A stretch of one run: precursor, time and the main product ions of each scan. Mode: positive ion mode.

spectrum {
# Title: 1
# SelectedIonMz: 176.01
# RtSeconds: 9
m/z,RA
106.9995,461
116.0047,999
137.0011,280
146.0064,394
165.8569,53
165.8597,28
}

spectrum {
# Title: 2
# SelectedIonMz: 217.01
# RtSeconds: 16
m/z,RA
138.9999,384
157.0105,999
165.8597,77
199.0034,59
217.0139,622
}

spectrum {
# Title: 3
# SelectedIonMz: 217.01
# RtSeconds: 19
m/z,RA
139.0000,389
157.0105,999
165.8599,68
199.0034,82
217.0140,628
}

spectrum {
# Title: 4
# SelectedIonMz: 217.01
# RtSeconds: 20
m/z,RA
139.0000,400
157.0106,999
165.8657,62
199.0033,46
}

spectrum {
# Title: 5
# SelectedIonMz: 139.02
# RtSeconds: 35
m/z,RA
102.1129,48
104.8719,38
107.9973,109
108.9559,43
108.9959,390
111.1102,44
116.0047,51
117.0027,272
118.0012,999
120.0608,39
121.9526,42
122.8822,48
129.0096,57
}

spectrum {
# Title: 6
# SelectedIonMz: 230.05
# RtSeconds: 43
m/z,RA
108.8977,43
124.1016,41
128.9857,53
135.9783,41
140.0132,43
144.9468,56
149.0190,76
150.9008,33
158.9960,156
161.0277,109
165.8677,235
170.0333,54
170.9960,204
173.0026,39
176.9889,999
182.0334,63
182.9959,79
188.9366,50
189.0067,78
191.0381,105
194.9995,215
196.9455,50
200.0437,139
201.0065,164
209.1348,41
219.0170,86
}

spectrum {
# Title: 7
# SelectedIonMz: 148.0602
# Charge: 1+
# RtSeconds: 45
m/z,RA
102.0545,170
130.0494,999
148.0600,400
}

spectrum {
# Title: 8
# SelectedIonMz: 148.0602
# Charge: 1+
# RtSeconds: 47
m/z,RA
102.0545,144
130.0494,999
148.0600,359
}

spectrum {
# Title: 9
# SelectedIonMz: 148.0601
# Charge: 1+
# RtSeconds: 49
m/z,RA
102.0545,144
130.0494,999
142.1156,29
148.0600,266
}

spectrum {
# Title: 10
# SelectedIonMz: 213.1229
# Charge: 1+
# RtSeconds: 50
m/z,RA
106.9707,17
107.9646,15
116.0701,228
118.0407,16
146.9925,14
165.8631,102
196.9442,21
197.0371,16
198.9694,14
203.8815,16
205.1341,15
206.1818,15
206.7848,22
213.1229,999
}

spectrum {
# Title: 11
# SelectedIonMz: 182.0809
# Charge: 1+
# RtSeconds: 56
m/z,RA
119.0487,163
123.0436,292
136.0753,999
147.0436,253
165.0542,470
165.8714,41
182.0808,61
}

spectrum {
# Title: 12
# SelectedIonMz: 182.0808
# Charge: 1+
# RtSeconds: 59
m/z,RA
119.0488,205
123.0436,306
136.0753,999
147.0437,250
165.0543,517
165.8673,39
182.0808,72
}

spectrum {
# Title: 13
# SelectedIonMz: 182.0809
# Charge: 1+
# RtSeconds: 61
m/z,RA
119.0487,187
123.0436,295
136.0753,999
136.9985,24
147.0436,223
165.0543,448
165.8683,82
182.0807,70
}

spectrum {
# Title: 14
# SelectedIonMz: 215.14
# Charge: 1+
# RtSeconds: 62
m/z,RA
104.9365,23
112.0115,22
116.0702,999
132.9287,23
141.8148,21
154.9772,42
159.8006,22
165.8683,142
182.1347,23
196.9413,29
215.1387,235
}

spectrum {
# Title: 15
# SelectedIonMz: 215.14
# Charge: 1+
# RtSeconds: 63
m/z,RA
116.0702,999
118.9543,23
122.0085,24
132.0902,23
136.9999,30
148.0617,27
154.9775,69
157.0339,57
165.8710,164
168.1070,30
178.9983,23
196.1756,22
203.8203,24
215.1386,242
}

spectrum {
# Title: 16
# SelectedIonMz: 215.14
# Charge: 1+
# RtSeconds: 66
m/z,RA
104.8972,22
116.0701,999
136.9740,29
154.9775,35
163.1697,22
165.8697,103
196.9427,30
215.1386,262
}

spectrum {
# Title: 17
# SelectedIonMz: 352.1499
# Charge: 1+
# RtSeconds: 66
m/z,RA
120.0803,999
134.0443,43
165.8719,88
191.1175,319
196.9428,26
205.0815,98
326.7779,113
326.7864,33
}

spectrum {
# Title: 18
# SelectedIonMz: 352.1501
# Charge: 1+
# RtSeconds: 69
m/z,RA
114.9463,20
120.0803,999
134.0443,65
165.8652,101
172.0372,20
191.1174,319
194.1336,20
196.9419,35
205.0813,117
219.1125,40
238.0532,20
288.7637,21
326.7429,21
326.7748,130
}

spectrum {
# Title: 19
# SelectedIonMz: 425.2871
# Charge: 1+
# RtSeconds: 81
m/z,RA
101.9950,24
108.8756,20
111.0979,19
136.9983,28
151.0811,21
153.8401,21
157.0318,19
165.8673,120
168.9788,22
177.9921,22
196.9429,37
200.9983,23
215.9496,22
221.0314,26
229.8354,22
231.2865,22
242.1188,24
257.8676,21
304.8593,29
310.3533,24
312.2027,26
326.8083,166
332.1013,19
334.8709,21
386.8118,33
419.2905,24
425.2870,999
}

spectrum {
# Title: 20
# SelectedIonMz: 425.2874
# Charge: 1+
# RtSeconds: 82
m/z,RA
103.0520,18
113.0559,18
113.9277,18
131.9333,17
136.9987,24
137.1252,21
148.1560,19
165.8701,108
169.0760,17
183.0987,21
191.8139,20
196.9428,32
204.2624,20
217.2462,19
238.8777,18
257.0087,18
260.9910,19
293.1245,19
311.9547,21
319.2418,19
324.2385,19
326.8042,153
344.3661,23
368.1395,22
380.8720,19
404.2141,22
404.7621,19
425.2870,999
}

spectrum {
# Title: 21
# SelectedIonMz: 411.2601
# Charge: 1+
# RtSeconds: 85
m/z,RA
102.9765,52
103.1258,56
103.8831,52
132.0648,51
136.9993,83
154.8359,52
157.0345,53
165.8663,292
171.1485,101
190.0961,53
193.8962,58
196.9417,97
202.9448,52
208.9862,58
213.1230,999
233.0933,59
254.1589,53
257.2628,56
259.8981,59
259.9928,59
278.7465,55
295.2882,55
303.2387,52
326.7809,400
383.1953,60
386.8130,106
397.8631,61
401.7741,57
}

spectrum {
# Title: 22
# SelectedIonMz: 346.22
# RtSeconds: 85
m/z,RA
102.0909,400
105.9791,29
123.1164,56
135.1576,24
142.8832,29
145.1488,26
153.1571,24
165.8677,172
166.0400,25
179.8033,28
196.9423,49
200.1329,26
214.0077,24
220.9803,24
230.0496,25
236.0940,24
283.0783,26
292.7193,24
315.2025,24
326.7870,46
326.7958,174
343.0750,26
343.3018,27
346.2221,999
}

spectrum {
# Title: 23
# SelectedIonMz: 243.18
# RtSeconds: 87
m/z,RA
101.0209,83
102.0909,826
123.1164,423
128.1063,107
147.1448,100
153.0596,102
162.9732,783
164.9690,866
165.8722,586
173.0365,96
180.9839,302
182.9796,236
187.8943,89
191.0101,94
194.9191,94
196.9402,148
197.9657,83
209.1398,99
231.7881,88
233.9827,85
241.0995,97
243.1824,999
}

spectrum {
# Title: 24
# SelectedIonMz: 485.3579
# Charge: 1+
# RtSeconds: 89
m/z,RA
100.9882,28
102.0909,367
113.1555,31
128.1064,32
136.9996,35
162.0336,29
165.8739,163
165.8785,35
171.0339,28
184.1692,64
196.9432,29
199.8891,31
202.2354,30
214.1025,28
271.8237,28
297.9314,31
302.1956,167
326.7890,158
355.0643,33
362.1235,33
364.0671,34
386.8143,41
450.4348,30
454.0126,29
474.5321,32
475.5427,30
480.1830,30
485.3581,999
}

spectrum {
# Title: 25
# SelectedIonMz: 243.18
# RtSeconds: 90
m/z,RA
102.0909,808
116.9670,105
123.1163,276
148.8950,88
157.0338,99
162.9732,691
164.9691,898
165.8696,596
180.9837,282
182.9796,361
193.1386,123
196.9422,135
232.2878,99
243.1823,999
}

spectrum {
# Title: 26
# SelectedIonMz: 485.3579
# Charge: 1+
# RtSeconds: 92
m/z,RA
102.0909,413
107.0888,42
121.0839,44
129.8478,43
139.1399,46
157.0331,61
161.0699,42
164.9432,41
165.8633,77
165.8663,196
170.0763,42
184.1691,65
196.9429,42
203.8166,47
239.1407,40
256.0084,44
256.2434,40
302.1959,233
309.1790,45
310.7185,49
311.9572,46
326.7926,310
334.2350,41
356.3892,41
374.4233,40
396.0903,52
398.2126,41
485.3583,999
}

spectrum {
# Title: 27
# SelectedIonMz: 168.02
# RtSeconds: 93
m/z,RA
108.0160,209
118.0722,25
123.9334,26
124.9456,24
125.9017,31
128.0464,30
129.0123,126
137.0004,37
138.0176,999
139.9762,31
144.9522,27
157.0317,31
159.9451,29
165.8700,147
}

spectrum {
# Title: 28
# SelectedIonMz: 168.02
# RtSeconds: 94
m/z,RA
103.9892,21
108.0160,137
117.0026,32
121.9262,27
124.0933,26
129.0124,66
130.8924,32
138.0176,999
153.8365,26
157.0334,50
161.8105,21
162.8995,25
165.8728,147
}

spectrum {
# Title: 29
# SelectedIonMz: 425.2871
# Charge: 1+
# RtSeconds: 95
m/z,RA
102.0613,18
129.0484,19
144.0068,19
164.9827,17
165.8738,123
167.1265,22
196.9409,27
199.1865,19
240.9125,19
249.1996,23
315.3478,20
326.7825,149
326.7911,34
331.2996,22
333.2605,19
336.3853,19
363.0968,19
367.7199,21
373.9036,20
379.0779,20
382.2023,21
386.8204,29
425.2870,999
}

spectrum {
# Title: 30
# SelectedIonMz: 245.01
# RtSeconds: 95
m/z,RA
111.8804,24
117.9056,30
124.9540,25
128.1175,24
136.1561,29
142.1720,24
144.9482,24
157.0679,24
165.8710,32
165.8746,173
165.9017,26
166.9661,112
166.9949,999
169.9183,27
173.9079,28
180.1297,30
181.0234,31
184.8427,26
185.0054,170
196.9407,48
209.8039,33
235.2067,27
}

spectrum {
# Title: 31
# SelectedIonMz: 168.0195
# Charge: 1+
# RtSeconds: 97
m/z,RA
101.9469,29
104.0767,31
108.0160,271
109.9859,28
115.0683,29
125.0074,25
129.0124,60
132.8250,27
138.0176,999
156.8559,30
158.9699,32
163.8017,36
165.8726,165
165.8751,54
}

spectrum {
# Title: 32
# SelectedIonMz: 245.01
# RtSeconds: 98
m/z,RA
107.0970,24
125.1439,25
132.0550,23
134.0733,25
152.1227,26
154.9508,25
157.0306,35
161.0744,26
165.8695,164
166.9661,123
166.9949,999
172.8989,23
179.9684,23
184.9766,38
185.0055,165
191.8222,28
196.9406,35
201.0880,23
217.0132,29
220.8403,25
228.9156,23
}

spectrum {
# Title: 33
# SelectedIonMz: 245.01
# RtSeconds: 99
m/z,RA
111.0251,26
111.0934,28
116.8854,26
125.9789,25
132.8540,25
136.9988,53
138.0685,34
144.9506,25
157.0335,29
165.8705,158
166.9661,140
166.9949,999
172.8081,25
184.9770,42
185.0054,172
196.9409,35
200.2489,27
223.2764,28
225.8491,28
233.2878,26
}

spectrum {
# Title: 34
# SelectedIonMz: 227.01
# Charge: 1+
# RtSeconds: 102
m/z,RA
113.0309,43
117.0223,38
122.0707,36
129.0103,42
130.0089,35
139.0088,59
146.1426,40
146.9956,117
148.9932,460
158.9531,76
164.1644,43
165.0062,334
165.8717,232
167.0011,159
167.0040,999
182.9805,39
187.0768,38
196.9401,67
202.1801,40
202.2533,37
204.8668,31
}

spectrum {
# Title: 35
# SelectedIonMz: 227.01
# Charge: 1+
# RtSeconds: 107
m/z,RA
100.0950,38
106.0199,44
125.0173,34
125.9109,34
126.0703,38
137.0112,43
139.0088,39
146.9955,83
148.9932,404
158.9530,180
165.0062,377
165.8708,239
167.0010,218
167.0040,999
168.1101,40
169.1729,37
181.8702,37
195.0748,41
196.9405,61
209.0916,42
209.9742,35
}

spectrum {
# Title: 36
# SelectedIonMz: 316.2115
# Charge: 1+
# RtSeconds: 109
m/z,RA
100.0718,20
101.0846,17
104.8501,15
112.0985,19
116.9660,18
128.9853,19
131.9257,16
131.9997,17
132.0798,17
134.9026,16
136.0745,19
141.0372,16
159.0647,67
165.8701,112
165.8734,24
176.0913,174
191.9173,20
196.9413,26
216.1226,731
221.7740,15
226.2622,16
253.1707,19
260.1482,26
274.7122,19
275.8286,18
280.3333,18
311.9515,29
316.2115,999
}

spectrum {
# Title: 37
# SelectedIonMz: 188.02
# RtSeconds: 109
m/z,RA
118.0647,63
118.9915,28
122.9714,27
138.0351,33
144.0803,190
145.8166,27
146.0596,999
146.9956,104
157.0328,54
160.9514,63
164.8897,30
165.0063,311
165.8722,186
170.0597,35
}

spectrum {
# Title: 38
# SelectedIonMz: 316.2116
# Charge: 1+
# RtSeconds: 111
m/z,RA
136.9990,17
159.0648,59
165.8706,76
176.0915,139
184.1691,19
196.9394,21
216.1227,721
260.1483,23
316.2116,999
}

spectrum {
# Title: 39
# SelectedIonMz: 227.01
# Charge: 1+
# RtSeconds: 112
m/z,RA
101.9803,31
107.0500,37
110.8686,34
111.9962,31
112.0985,30
115.9566,31
117.1434,34
120.9984,38
125.1256,37
135.0099,35
136.9996,65
137.0113,34
139.0088,39
146.1867,37
146.9955,164
148.9933,409
155.8023,36
158.9530,119
165.0063,370
165.8691,203
167.0010,169
167.0040,999
}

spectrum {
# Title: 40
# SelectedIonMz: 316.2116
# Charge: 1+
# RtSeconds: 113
m/z,RA
118.9952,18
159.0649,51
164.9779,19
165.8690,101
176.0914,174
192.8740,17
196.9403,29
216.1227,808
229.8290,17
251.1055,18
260.1503,26
276.1252,18
282.3499,17
303.9538,21
311.9439,30
316.2116,999
}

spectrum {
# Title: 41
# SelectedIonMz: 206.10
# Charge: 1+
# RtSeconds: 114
m/z,RA
102.9351,61
111.0396,57
132.8978,53
133.1758,64
146.0597,107
147.0630,217
147.1792,61
147.1819,58
148.9667,62
153.9876,54
158.9876,58
165.8667,390
166.9058,62
169.0985,54
185.9894,66
189.0735,999
191.1251,67
196.9393,115
197.0722,55
197.0753,59
}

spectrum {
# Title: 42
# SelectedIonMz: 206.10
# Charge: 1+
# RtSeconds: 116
m/z,RA
112.1382,59
127.1233,57
129.0960,55
136.9996,92
141.0614,53
141.1791,49
143.9612,56
145.0839,84
146.0595,118
147.0630,219
157.0334,80
159.0148,61
165.8720,226
165.8743,254
189.0736,999
192.0824,78
196.9399,85
}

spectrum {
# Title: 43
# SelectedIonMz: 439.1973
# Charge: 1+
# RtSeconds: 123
m/z,RA
103.8977,60
120.0803,855
120.1457,53
129.9065,58
130.0646,68
136.9985,79
148.0754,59
158.0596,120
165.8721,60
165.8755,308
175.0861,771
191.1175,353
203.0811,599
204.0652,131
212.1175,54
221.0917,999
230.1284,77
240.0208,52
259.9303,51
266.0344,53
292.1288,96
311.7844,52
325.7118,55
326.7932,396
343.6801,55
360.2969,60
386.8287,81
417.4501,51
}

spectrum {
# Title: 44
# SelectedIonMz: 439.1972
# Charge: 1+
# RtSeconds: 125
m/z,RA
120.0803,999
128.9868,24
130.0647,103
141.8481,24
148.0757,36
158.0596,175
159.0913,55
165.8773,154
175.0862,530
186.0545,33
191.1175,320
196.9298,25
200.8870,24
203.0812,599
204.0653,112
205.9427,32
212.1178,64
219.1126,25
221.0918,806
230.1284,101
239.0811,39
249.2271,24
256.1076,45
257.0921,46
274.1183,56
292.1291,105
297.3111,24
326.7852,156
}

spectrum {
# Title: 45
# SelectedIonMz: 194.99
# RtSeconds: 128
m/z,RA
105.1394,44
109.9655,41
109.9897,40
111.0547,38
126.0095,47
136.9985,118
150.9987,45
157.0102,46
165.8690,269
166.9949,573
168.9185,48
169.1444,42
184.0013,43
185.0057,78
189.9690,41
192.9351,38
194.9898,999
}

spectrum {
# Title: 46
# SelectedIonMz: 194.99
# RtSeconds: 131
m/z,RA
105.9186,39
106.0952,36
114.0444,38
120.9471,36
131.0499,38
133.1162,36
155.1319,39
165.8751,287
166.9950,619
179.9102,38
183.1126,49
185.0057,100
188.0508,38
193.0843,41
194.9899,999
}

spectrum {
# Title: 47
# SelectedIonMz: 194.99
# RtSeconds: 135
m/z,RA
104.0389,45
137.0007,59
138.0659,44
139.0808,52
148.0913,41
157.0345,65
162.8123,46
165.8622,289
166.9949,828
185.0056,132
194.9898,999
}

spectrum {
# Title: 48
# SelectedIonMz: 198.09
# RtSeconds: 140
m/z,RA
111.8932,42
111.9430,35
128.9842,65
136.9981,64
137.0015,48
141.0651,72
143.0220,40
156.8817,54
165.8721,280
174.9629,39
198.0869,999
}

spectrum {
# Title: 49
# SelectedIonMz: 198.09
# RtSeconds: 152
m/z,RA
101.0492,48
106.8922,44
112.1235,46
112.9275,44
119.8865,40
128.0105,42
165.8736,317
181.9181,44
190.8155,39
195.1185,59
198.0868,999
}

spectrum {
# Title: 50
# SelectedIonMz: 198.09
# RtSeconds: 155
m/z,RA
110.1130,46
111.8474,37
125.9796,37
129.0500,48
132.0466,39
136.9991,107
139.1731,35
152.8093,31
159.0400,51
162.0036,39
165.8734,196
165.8796,46
165.8813,39
198.0869,999
}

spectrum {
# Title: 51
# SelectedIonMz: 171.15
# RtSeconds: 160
m/z,RA
108.9715,108
125.9015,107
136.9992,139
140.1321,117
162.9127,87
165.8797,689
171.1487,999
}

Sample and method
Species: Paenibacillus larvae
Acquired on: LTQ Orbitrap XL
This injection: strain: 04-309; method: HCD fragmentation
Data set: Extracts and Fractions from Paenibacillus larvae
